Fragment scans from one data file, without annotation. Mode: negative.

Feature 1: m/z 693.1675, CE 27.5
```
85.0282 110
93.0334 72
133.0286 140
135.0442 308
177.0183 47
179.0341 51
191.0554 999
457.1143 146
487.1241 77
649.1772 267
650.1830 47
```

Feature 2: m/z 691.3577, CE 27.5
```
57.0332 58
59.0123 35
71.0124 62
72.9917 33
75.0074 292
78.9577 54
83.0125 15
85.0282 300
87.0075 22
95.0123 25
96.9588 15
99.0072 24
113.0233 179
116.0103 27
157.0131 26
175.0230 14
552.0722 21
633.4003 201
634.4031 44
691.3588 999
```

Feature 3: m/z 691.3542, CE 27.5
```
59.0125 155
71.0125 137
89.0232 116
101.0232 98
113.0233 52
195.1383 70
223.1334 57
275.2014 45
293.2121 999
294.2152 83
397.1347 225
415.1454 249
```

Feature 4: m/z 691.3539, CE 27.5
```
59.0125 480
71.0125 387
72.9918 41
73.0281 61
85.0282 80
87.0074 88
89.0231 320
97.0281 66
101.0231 302
113.0232 164
119.0337 100
121.1012 171
125.0232 130
143.0336 61
161.0445 97
171.1017 547
179.0549 77
235.0819 136
275.2013 588
276.2051 44
293.2120 983
294.2149 69
305.0865 40
397.1346 999
398.1385 71
415.1453 548
```

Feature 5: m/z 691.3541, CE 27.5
```
59.0125 168
71.0125 140
89.0232 115
96.9589 99
101.0232 98
113.0233 45
195.1383 75
223.1333 57
275.2013 42
293.2121 999
294.2155 81
397.1349 217
415.1454 237
```

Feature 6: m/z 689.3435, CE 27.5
```
57.0333 63
59.0125 69
61.9869 27
71.0124 64
75.0075 293
75.0965 21
78.9579 134
85.0281 278
95.0127 27
96.9587 54
112.0752 30
113.0233 210
116.0107 46
152.9946 54
191.0543 25
202.9075 26
209.1173 32
372.9597 29
391.2984 31
631.3859 252
689.3439 999
```

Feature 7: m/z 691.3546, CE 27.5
```
59.0125 332
71.0125 278
73.0281 42
85.0282 56
87.0074 63
89.0231 224
97.0282 48
101.0232 207
113.0232 111
119.0338 58
125.0234 71
143.0339 46
161.0445 43
179.0552 47
235.0820 82
235.1699 390
275.2014 466
293.2122 999
294.2154 80
397.1347 634
398.1375 46
415.1458 380
```

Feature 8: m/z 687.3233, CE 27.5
```
59.0125 999
71.0125 518
73.0281 139
83.0126 52
85.0283 144
87.0074 93
89.0231 398
95.0125 51
96.9588 144
101.0231 300
113.0232 370
119.0340 175
143.0341 67
161.0448 119
179.0551 136
583.3140 198
601.3233 246
602.3239 49
```

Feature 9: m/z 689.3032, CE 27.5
```
59.0125 999
71.0125 291
73.0282 70
83.0126 47
85.0283 127
87.0075 49
89.0231 63
96.9589 281
101.0233 136
113.0235 175
125.0236 93
143.0338 49
161.0442 49
191.0557 51
209.1177 64
343.0854 76
525.2706 169
543.2811 497
544.2839 61
561.2919 171
585.2921 103
603.3038 119
```

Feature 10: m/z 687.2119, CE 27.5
```
120.9955 999
```

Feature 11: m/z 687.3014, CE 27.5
```
81.0333 52
125.0233 53
151.0755 274
195.0655 999
196.0690 49
329.1755 238
```

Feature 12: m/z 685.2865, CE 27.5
```
87.0075 999
96.9589 66
173.0963 270
199.1123 52
243.1025 90
261.1130 205
523.2333 50
```

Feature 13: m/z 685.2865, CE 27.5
```
87.0075 999
96.9589 66
173.0963 270
199.1123 52
243.1025 90
261.1130 205
523.2333 50
```

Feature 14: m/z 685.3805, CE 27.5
```
57.0330 18
59.0124 34
71.0125 21
87.0075 77
96.9589 28
135.0806 22
149.0597 18
150.0677 398
163.0757 62
164.0835 71
178.0995 23
179.1069 195
343.2124 46
462.2986 32
477.3224 90
479.2425 36
505.3164 26
522.3168 24
523.2344 79
523.3271 292
524.3307 39
685.3802 999
```

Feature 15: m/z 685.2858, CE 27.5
```
83.0490 59
111.0440 321
163.0754 75
173.1326 191
175.0757 104
199.1119 63
217.1227 999
218.1260 52
261.1128 976
262.1162 65
```

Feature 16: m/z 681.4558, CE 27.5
```
112.9868 47
165.1276 190
171.1016 41
193.0838 102
211.1335 215
221.1154 109
229.1440 115
231.0998 106
233.1155 982
234.1190 51
249.1111 164
251.1252 229
329.2330 790
330.2368 67
351.2149 999
352.2184 75
681.4518 99
```

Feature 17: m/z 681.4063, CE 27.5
```
59.0125 392
71.0125 447
73.0282 61
83.0127 40
85.0282 88
87.0076 103
89.0232 313
97.0283 64
101.0232 307
113.0233 162
119.0339 89
125.0233 139
143.0338 62
161.0445 69
179.0554 71
235.0820 151
283.2642 999
284.2674 72
305.0864 46
397.1349 919
398.1381 51
415.1454 327
```

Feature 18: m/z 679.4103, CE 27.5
```
174.9915 68
183.1382 61
299.1172 67
421.2265 67
423.2425 118
433.2267 50
435.2426 165
447.2426 70
463.2393 46
465.2533 999
466.2570 98
```

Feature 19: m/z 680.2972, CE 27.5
```
59.0125 40
73.0394 65
82.0284 45
96.9589 999
109.0396 61
124.0395 46
127.0503 420
128.0343 116
130.0863 269
141.0661 55
166.0613 205
172.0428 57
184.0719 124
186.0557 65
189.0693 44
216.1388 52
241.0647 48
258.0920 49
277.1551 54
318.1136 67
445.2096 177
489.2363 75
618.2609 118
636.2705 418
637.2731 64
662.2867 44
680.2939 527
```

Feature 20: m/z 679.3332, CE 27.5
```
59.0125 216
111.0439 181
163.0752 46
173.1327 83
175.0757 44
213.1489 130
217.1227 586
227.1646 79
255.1607 75
261.1128 999
262.1163 62
```

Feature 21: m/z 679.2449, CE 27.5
```
59.0125 657
71.0125 151
73.0281 84
83.0126 41
89.0230 96
96.9588 212
101.0232 123
113.0232 70
119.0339 42
165.1277 43
207.1382 131
209.1174 113
225.1493 46
251.1285 95
269.1391 999
270.1426 77
431.1922 64
473.2012 345
474.2072 47
```

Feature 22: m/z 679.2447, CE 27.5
```
59.0125 444
71.0125 80
73.0281 52
89.0232 43
96.9588 364
101.0231 65
113.0232 49
165.1276 133
207.1383 96
209.1175 228
225.1492 55
251.1292 47
269.1391 999
270.1422 66
311.1496 50
337.0391 51
431.1917 64
473.2022 393
```

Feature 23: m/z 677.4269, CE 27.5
```
59.0125 324
455.3528 999
456.3562 134
595.2891 43
```

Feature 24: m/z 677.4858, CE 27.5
```
59.0125 568
81.0333 70
83.0489 133
391.2977 50
617.4647 999
618.4701 152
```

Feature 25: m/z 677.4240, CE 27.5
```
96.9588 74
165.1275 136
171.1018 48
193.0836 79
207.0996 123
211.1332 121
219.1000 41
221.1157 85
229.1438 81
231.1001 83
233.1154 648
234.1185 40
249.1114 99
251.1254 116
261.1109 132
313.1783 46
327.2173 646
328.2204 50
331.1885 78
349.1992 999
350.2026 70
677.4188 78
```

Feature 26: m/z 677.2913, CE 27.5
```
59.0125 94
71.0125 59
78.9577 602
89.0232 58
96.9684 104
101.0232 55
152.9948 771
223.0006 86
241.0115 197
279.2327 773
280.2352 66
315.0485 94
397.1349 189
415.1463 68
595.2884 999
596.2920 138
```

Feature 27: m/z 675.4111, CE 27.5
```
471.3477 999
472.3512 138
```

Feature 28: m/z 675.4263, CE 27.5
```
59.0125 999
```

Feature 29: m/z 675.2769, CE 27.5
```
58.0283 63
59.0125 82
70.0284 71
71.0125 50
74.0235 387
89.0230 55
96.9590 102
98.0235 92
116.0343 91
116.0496 137
138.0189 112
201.1024 41
203.0821 455
245.0928 999
246.0951 64
```

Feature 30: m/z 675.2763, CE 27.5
```
59.0125 96
71.0126 83
78.9577 673
89.0232 62
96.9684 98
101.0233 63
152.9948 794
223.0011 78
241.0119 214
277.2171 645
278.2198 55
315.0488 114
397.1348 145
415.1452 49
593.2730 999
594.2775 138
```

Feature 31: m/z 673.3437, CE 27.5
```
83.0489 41
209.1176 999
210.1209 58
227.1282 136
253.0926 57
```

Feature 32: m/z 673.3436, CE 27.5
```
83.0490 40
209.1176 999
210.1209 56
227.1283 129
253.0924 56
```

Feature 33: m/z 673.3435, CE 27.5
```
59.0125 555
71.0125 511
72.9919 41
73.0282 84
83.0125 67
85.0282 102
87.0076 141
89.0231 433
97.0282 73
101.0232 400
113.0233 201
119.0338 142
125.0234 171
143.0341 90
161.0447 98
179.0554 79
221.0661 43
231.2116 43
235.0817 168
253.0925 61
275.2013 999
276.2051 74
287.0769 46
397.1347 857
398.1393 57
415.1453 454
```

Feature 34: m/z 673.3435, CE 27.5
```
59.0125 534
71.0125 470
73.0281 80
83.0125 51
85.0282 90
87.0074 121
89.0231 397
97.0283 71
101.0232 381
113.0232 180
119.0338 126
125.0233 158
143.0340 82
161.0446 95
179.0553 89
231.2114 44
235.0817 158
253.0925 52
275.2013 999
276.2047 93
287.0771 40
305.0879 43
397.1347 840
398.1378 69
415.1454 439
```

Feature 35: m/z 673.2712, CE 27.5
```
59.0125 89
71.0125 87
85.0282 54
89.0231 39
95.0125 31
96.9589 42
101.0230 51
108.0204 675
109.0284 324
152.0104 662
153.0184 215
195.1384 36
375.2018 73
673.2704 999
```

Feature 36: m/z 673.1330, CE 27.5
```
59.0125 692
69.8792 999
78.9578 382
87.0077 298
96.9586 262
121.0278 412
171.1018 796
209.1176 727
223.1324 460
507.1088 230
529.2545 232
551.3611 236
```

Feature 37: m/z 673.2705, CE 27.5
```
109.0283 692
153.0183 999
```

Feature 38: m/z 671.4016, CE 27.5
```
59.0125 35
71.0126 34
79.9560 110
85.0282 21
95.9511 58
96.9589 181
133.0287 28
135.0443 25
149.0597 57
150.0677 493
161.0235 43
163.0755 116
164.0835 67
176.0834 25
178.0991 36
179.1071 144
209.1177 34
225.1132 22
329.2329 62
365.0880 40
448.3190 94
463.3428 138
490.3308 26
491.3370 35
508.3404 42
509.3483 319
510.3522 38
638.1671 33
671.4014 999
```

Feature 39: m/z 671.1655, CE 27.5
```
96.9589 999
123.0441 141
133.0285 103
151.0392 46
165.0548 85
193.0500 44
671.1649 641
```

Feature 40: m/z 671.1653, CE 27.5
```
79.9560 999
95.9511 416
96.9589 724
654.1602 46
671.1649 115
```

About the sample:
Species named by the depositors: Taraxacum mongolicum
MS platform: Q Exactive
Data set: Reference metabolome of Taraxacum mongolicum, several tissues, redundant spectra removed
